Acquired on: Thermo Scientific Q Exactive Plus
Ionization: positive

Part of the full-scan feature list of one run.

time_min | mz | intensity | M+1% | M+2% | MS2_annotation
0.79 | 162.112 | 4.4e7 | 6 | - | C7H16NO3+
0.79 | 166.053 | 1.7e7 | - | - |
0.79 | 217.032 | 1.6e7 | 6 | - |
0.79 | 365.105 | 1.4e7 | 12 | - |
0.79 | 177.087 | 1.3e7 | - | - |
0.79 | 148.043 | 1.3e7 | - | - |
0.79 | 229.130 | 1.3e7 | - | - |
0.79 | 157.061 | 1.3e7 | - | - |
0.79 | 235.092 | 1.2e7 | 8 | - |
0.79 | 381.079 | 1.1e7 | 13 | - |
0.79 | 221.113 | 1.0e7 | - | - |
0.79 | 264.119 | 9.9e6 | - | - |
0.79 | 233.006 | 9.6e6 | - | - |
0.79 | 552.189 | 6.8e6 | - | - |
0.79 | 217.068 | 6.7e6 | - | - |
0.79 | 248.124 | 6.6e6 | - | - |
0.79 | 204.098 | 6.5e6 | - | - |
0.79 | 247.140 | 6.5e6 | - | - |
0.79 | 205.068 | 6.3e6 | - | - |
0.79 | 266.123 | 5.9e6 | - | - |
0.79 | 262.103 | 5.4e6 | - | - |
0.81 | 132.077 | 4.1e8 | 4 | 1 |
0.81 | 406.132 | 1.9e7 | 16 | - |
0.81 | 332.095 | 1.9e7 | - | - |
0.81 | 422.106 | 1.9e7 | 15 | - |
0.81 | 205.082 | 1.3e7 | 8 | - |
0.81 | 348.069 | 1.3e7 | - | - |
0.81 | 218.114 | 1.2e7 | 8 | - |
0.81 | 276.119 | 1.1e7 | 11 | - |
0.81 | 175.071 | 4.9e6 | - | - |
0.82 | 116.071 | 2.0e8 | 6 | 1 |
0.82 | 146.117 | 1.7e8 | 7 | - | C7H16NO2+
0.82 | 244.079 | 7.2e7 | 8 | - | C8H15NNaO6+
0.82 | 260.053 | 5.4e7 | 9 | - |
0.82 | 104.071 | 4.9e7 | 4 | - |
0.82 | 161.092 | 3.8e7 | - | - |
0.82 | 219.098 | 3.2e7 | 9 | - | C8H15N2O5+
0.82 | 310.113 | 2.5e7 | - | - | C11H20NO9+
0.82 | 465.169 | 2.0e7 | - | - |
0.82 | 191.102 | 1.7e7 | 9 | - |
0.82 | 249.108 | 1.5e7 | 9 | - |
0.82 | 384.150 | 1.3e7 | - | - |
0.82 | 173.042 | 9.8e6 | - | - |
0.82 | 144.065 | 9.2e6 | - | - |
0.82 | 263.087 | 6.9e6 | - | - |
0.82 | 286.053 | 6.6e6 | - | - |
0.82 | 337.160 | 5.6e6 | - | - |
0.82 | 287.124 | 5.5e6 | - | - |
0.82 | 198.088 | 5.4e6 | - | - |
0.82 | 178.053 | 5.1e6 | - | - |
0.82 | 305.084 | 5.0e6 | - | - |
0.82 | 292.102 | 4.9e6 | - | - |
0.83 | 204.087 | 1.2e8 | 8 | 1 | C8H14NO5+
0.83 | 131.118 | 7.4e7 | - | - | C6H15N2O+
0.83 | 100.076 | 6.9e7 | - | - |
0.83 | 222.097 | 6.6e7 | 8 | - | C8H16NO6+
0.83 | 236.149 | 4.8e7 | - | - | C10H22NO5+
0.83 | 339.176 | 4.4e7 | - | - |
0.83 | 186.076 | 3.8e7 | 8 | - | C8H12NO4+
0.83 | 277.103 | 2.3e7 | - | - |
0.83 | 114.091 | 2.3e7 | - | - |
0.83 | 201.087 | 1.8e7 | - | - |
0.83 | 246.181 | 1.4e7 | - | - |
0.83 | 176.092 | 1.2e7 | - | - |
0.83 | 246.061 | 1.2e7 | - | - |
0.83 | 190.107 | 1.1e7 | - | - |
0.83 | 255.145 | 9.5e6 | - | - |
0.83 | 369.150 | 7.8e6 | - | - |
0.83 | 130.602 | 7.8e6 | - | - |
0.83 | 168.065 | 6.3e6 | - | - |
0.83 | 335.156 | 5.8e6 | - | - |
0.84 | 118.086 | 8.0e8 | 6 | - |
0.84 | 154.097 | 4.6e7 | - | - |
0.84 | 141.066 | 4.2e7 | - | - |
0.84 | 203.102 | 3.4e7 | - | - |
0.84 | 230.114 | 2.1e7 | - | - |
0.84 | 260.197 | 1.6e7 | 14 | - |
0.84 | 232.129 | 8.6e6 | - | - |
0.84 | 112.050 | 8.2e6 | - | - |
0.85 | 182.081 | 1.8e8 | 10 | - | C9H12NO3+
0.85 | 229.155 | 1.0e8 | 11 | - |
0.85 | 150.058 | 1.0e8 | 6 | 3 |
0.85 | 233.113 | 7.2e7 | - | - |
0.85 | 187.108 | 5.8e7 | - | - |
0.85 | 189.123 | 5.6e7 | 8 | - |
0.85 | 219.134 | 4.0e7 | 11 | - |
0.85 | 217.118 | 3.8e7 | - | - | C9H17N2O4+
0.85 | 247.129 | 3.6e7 | 10 | - | C10H19N2O5+
0.85 | 233.150 | 3.0e7 | - | - |
0.85 | 241.155 | 2.9e7 | 10 | - | C12H21N2O3+
0.85 | 215.139 | 2.6e7 | 9 | - | Valylproline, C10H18N2O3 [M+H]+
0.85 | 246.145 | 2.1e7 | 10 | - |
0.85 | 203.139 | 2.0e7 | 8 | - |
0.85 | 173.092 | 1.8e7 | - | - |
0.85 | 175.108 | 1.7e7 | 7 | - |
0.85 | 213.123 | 1.6e7 | - | - |
0.85 | 205.118 | 1.6e7 | - | - |
0.85 | 261.144 | 1.6e7 | 13 | - |
0.85 | 244.129 | 1.6e7 | - | - |
0.85 | 86.096 | 1.5e7 | - | - | C5H12N+
0.85 | 269.161 | 1.3e7 | 13 | - |
0.85 | 124.039 | 1.2e7 | - | - |
0.85 | 153.041 | 1.2e7 | - | - |
0.85 | 174.076 | 1.1e7 | - | - |
0.85 | 231.098 | 1.0e7 | - | - |
0.85 | 123.044 | 1.0e7 | - | - |
0.85 | 245.113 | 9.7e6 | - | - |
0.85 | 434.189 | 8.9e6 | 26 | - |
0.85 | 250.128 | 8.6e6 | - | - |
0.85 | 187.071 | 8.4e6 | - | - |
0.85 | 268.129 | 8.4e6 | - | - |
0.85 | 255.134 | 8.0e6 | - | - |
0.85 | 113.034 | 7.9e6 | - | - |
0.85 | 304.150 | 7.7e6 | - | - |
0.85 | 318.166 | 6.7e6 | - | - |
0.85 | 220.118 | 6.5e6 | - | - |
0.85 | 163.062 | 5.8e6 | - | - |
0.85 | 274.092 | 5.3e6 | - | - |
0.85 | 276.155 | 4.8e6 | - | - |
0.86 | 140.034 | 4.8e6 | - | - |
0.87 | 86.097 | 5.3e7 | - | - | C5H12N+
0.87 | 98.984 | 8.9e6 | - | - |
0.91 | 132.102 | 5.1e8 | 0 | - | C6H14NO2+
0.91 | 86.096 | 1.3e8 | 6 | - | C5H12N+
0.91 | 133.105 | 3.4e7 | 2 | - |
0.91 | 217.155 | 2.5e7 | 11 | - | C10H21N2O3+
0.91 | 279.134 | 4.8e6 | - | - | C14H19N2O4+
0.92 | 86.097 | 1.0e8 | 8 | - | C5H12N+
1.02 | 120.081 | 7.1e6 | 9 | - |
1.03 | 166.086 | 1.5e7 | 9 | - |
1.26 | 154.097 | 5.3e6 | - | - |
1.27 | 162.058 | 2.4e8 | 6 | 4 |
1.27 | 150.058 | 1.9e8 | 5 | 4 | Methionine, C5H11NO2S [M+H]+
1.27 | 118.086 | 1.5e8 | 6 | - |
1.27 | 137.046 | 1.3e8 | 5 | 3 |
1.27 | 124.039 | 9.8e7 | - | - |
1.27 | 133.032 | 5.0e7 | 5 | - | C5H9O2S+
1.27 | 153.041 | 4.6e7 | 5 | - |
1.27 | 233.113 | 4.5e7 | 10 | 2 |
1.27 | 187.108 | 4.4e7 | 8 | - | C8H15N2O3+
1.27 | 110.060 | 4.3e7 | 5 | - |
1.27 | 217.118 | 3.5e7 | 10 | - | H-thr-pro-oh, C9H16N2O4 [M+H]+
1.27 | 140.034 | 1.9e7 | 6 | - | C6H6NO3+
1.27 | 229.155 | 1.7e7 | 11 | - |
1.27 | 113.035 | 1.7e7 | 4 | - |
1.27 | 189.123 | 1.4e7 | 7 | - |
1.27 | 145.134 | 1.3e7 | - | - |
1.27 | 268.129 | 1.2e7 | 11 | - |
1.27 | 219.134 | 1.2e7 | 11 | - |
1.27 | 104.053 | 1.2e7 | - | - |
1.27 | 247.129 | 1.1e7 | - | - |
1.27 | 116.053 | 1.0e7 | - | - |
1.27 | 112.039 | 9.4e6 | - | - |
1.27 | 166.072 | 9.2e6 | - | - |
1.27 | 203.103 | 8.3e6 | - | - |
1.27 | 227.103 | 8.1e6 | 9 | - |
1.27 | 246.145 | 8.1e6 | - | - | C10H20N3O4+
1.27 | 244.129 | 7.8e6 | 12 | - |
1.27 | 245.113 | 7.6e6 | 8 | - |
1.27 | 130.050 | 7.5e6 | 6 | - |
1.27 | 231.098 | 7.2e6 | - | - |
1.27 | 116.071 | 7.1e6 | - | - |
1.27 | 187.071 | 6.8e6 | - | - |
1.27 | 141.066 | 6.7e6 | - | - |
1.27 | 274.092 | 6.6e6 | 12 | - |
1.34 | 165.055 | 3.1e7 | 10 | 1 |
1.34 | 269.161 | 1.3e7 | 13 | - |
1.36 | 182.081 | 1.9e8 | 10 | - |
1.36 | 136.076 | 3.0e7 | 8 | - | C8H10NO+
1.36 | 123.044 | 1.1e7 | 7 | - |
1.36 | 119.049 | 6.2e6 | 7 | - |
1.36 | 147.044 | 5.8e6 | 8 | - |
1.38 | 205.118 | 1.3e7 | 8 | - |
1.39 | 166.086 | 2.0e7 | 10 | - | C9H12NO2+
1.39 | 86.096 | 6.5e6 | - | - |
1.39 | 260.161 | 5.8e6 | 12 | - |
1.42 | 120.081 | 1.0e7 | 8 | - |
1.42 | 101.023 | 9.8e6 | - | - |
1.43 | 232.129 | 6.1e6 | 9 | - |
1.44 | 166.086 | 1.9e7 | - | - | C9H12NO2+
1.44 | 246.145 | 1.0e7 | 9 | 1 |
1.46 | 189.123 | 2.9e7 | 8 | 1 |
1.48 | 132.102 | 3.1e8 | - | - |
1.48 | 86.097 | 1.2e8 | 6 | - |
1.48 | 260.197 | 9.0e6 | 12 | - |
1.49 | 101.023 | 3.1e7 | 4 | 1 |
1.49 | 233.150 | 1.3e7 | 10 | - |
1.51 | 175.108 | 1.0e7 | 7 | - |
1.51 | 137.046 | 4.9e6 | - | - |
1.52 | 219.134 | 1.6e7 | 9 | 1 |
1.55 | 86.097 | 5.5e7 | 6 | - |
1.56 | 233.113 | 7.2e6 | 9 | 2 | C9H17N2O5+
1.56 | 120.081 | 7.2e6 | - | - |
1.57 | 247.129 | 1.2e7 | 10 | 1 |
1.59 | 86.097 | 1.2e8 | 0 | - |
1.61 | 152.057 | 5.0e6 | - | - |
1.62 | 132.102 | 5.1e8 | 0 | - |
1.62 | 133.105 | 3.5e7 | 2 | 1 |
1.62 | 87.100 | 6.6e6 | - | - |
1.64 | 86.097 | 1.2e8 | 0 | - |
